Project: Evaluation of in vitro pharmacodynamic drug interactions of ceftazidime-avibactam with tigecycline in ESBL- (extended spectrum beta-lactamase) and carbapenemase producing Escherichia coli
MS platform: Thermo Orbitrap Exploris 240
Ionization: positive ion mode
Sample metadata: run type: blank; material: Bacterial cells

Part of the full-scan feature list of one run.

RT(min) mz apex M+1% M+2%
0.02 117.0766 5.0e4 - -
0.02 279.0929 3.7e4 - -
0.04 292.1654 3.3e4 - -
0.06 188.1279 3.7e4 - -
0.09 130.0497 1.2e6 - -
0.09 76.0391 7.3e5 - -
0.09 201.0868 4.5e4 - -
0.10 132.0984 6.9e4 - -
0.12 166.0973 3.3e4 - -
0.14 122.0708 3.7e4 - -
0.15 181.0969 1.6e5 - -
0.15 320.1601 4.1e4 - -
0.15 280.1734 3.6e4 - -
0.17 76.0391 7.4e5 - -
0.17 173.0741 5.0e4 - -
0.17 296.1602 4.7e4 - -
0.18 275.1058 3.6e4 - -
0.20 132.1037 1.4e5 - -
0.20 133.0986 3.8e4 - -
0.21 286.1758 4.1e4 - -
0.21 243.0974 3.7e4 - -
0.26 60.0443 1.1e6 - -
0.26 156.1129 4.5e4 - -
0.26 143.0895 4.0e4 - -
0.26 219.0763 3.6e4 - -
0.26 139.1228 3.4e4 - -
0.27 125.1071 4.5e4 - -
0.27 310.2120 3.3e4 - -
0.29 122.0865 4.0e4 - -
0.29 480.3529 3.5e4 - -
0.29 326.3777 3.4e4 - -
0.31 89.0418 4.7e4 - -
0.31 200.1644 4.3e4 - -
0.31 279.1321 4.1e4 - -
0.31 139.0500 4.0e4 - -
0.31 122.0709 3.5e4 - -
0.31 292.1653 3.2e4 - -
0.32 76.0391 7.5e5 - -
0.32 371.1007 3.4e4 - -
0.34 151.0864 5.5e4 - -
0.34 504.8328 3.3e4 - -
0.35 106.0497 8.6e5 - -
0.35 610.6234 5.3e4 - -
0.35 135.0274 3.9e4 - -
0.35 123.0872 3.8e4 - -
0.35 133.0981 3.4e4 - -
0.37 95.0602 4.3e4 - -
0.37 593.5968 3.7e4 - -
0.37 174.0758 3.5e4 - -
0.37 180.1130 3.5e4 - -
0.38 100.0391 4.3e4 - -
0.38 170.1286 3.8e4 - -
0.40 148.0773 7.8e4 - -
0.40 195.1490 4.2e4 - -
0.40 225.1595 4.0e4 - -
0.40 188.0704 3.7e4 - -
0.40 166.0906 3.4e4 - -
0.40 305.1494 3.3e4 - -
0.40 202.1073 3.3e4 - -
0.40 152.0816 3.2e4 - -
0.41 279.0930 4.0e4 - -
0.43 60.0443 1.1e6 - -
0.43 194.0922 4.5e4 - -
0.43 314.2071 4.1e4 - -
0.43 275.1058 4.1e4 - -
0.44 241.1180 4.1e4 - -
0.44 587.5473 3.5e4 - -
0.46 134.0709 3.6e4 - -
0.46 233.1757 3.3e4 - -
0.47 76.0391 7.5e5 - -
0.47 132.0983 5.4e4 - -
0.47 102.0912 3.6e4 - -
0.47 180.0767 3.6e4 - -
0.49 480.3524 3.4e4 - -
0.50 292.1369 5.1e4 - -
0.50 253.1181 4.3e4 - -
0.50 182.1173 3.9e4 - -
0.52 74.0599 8.3e5 6 -
0.52 132.0984 7.3e4 - -
0.52 262.1264 5.1e4 - -
0.52 236.1391 4.0e4 - -
0.52 173.0741 3.5e4 - -
0.52 139.0500 3.4e4 - -
0.54 84.0442 2.5e5 - -
0.54 132.1038 1.8e5 - -
0.54 151.0963 4.9e4 - -
0.54 284.1966 4.0e4 - -
0.54 313.1754 3.7e4 - -
0.55 106.0497 9.0e5 - -
0.55 186.9807 4.0e4 - -
0.55 143.0894 3.6e4 - -
0.55 180.1129 3.3e4 - -
0.57 158.0922 5.0e4 - -
0.57 247.1650 3.4e4 - -
0.57 141.1133 3.4e4 - -
0.57 286.1758 3.4e4 - -
0.58 122.0849 9.8e4 - -
0.58 123.0872 4.6e4 - -
0.60 116.0680 2.3e5 - -
0.60 134.0707 4.4e4 - -
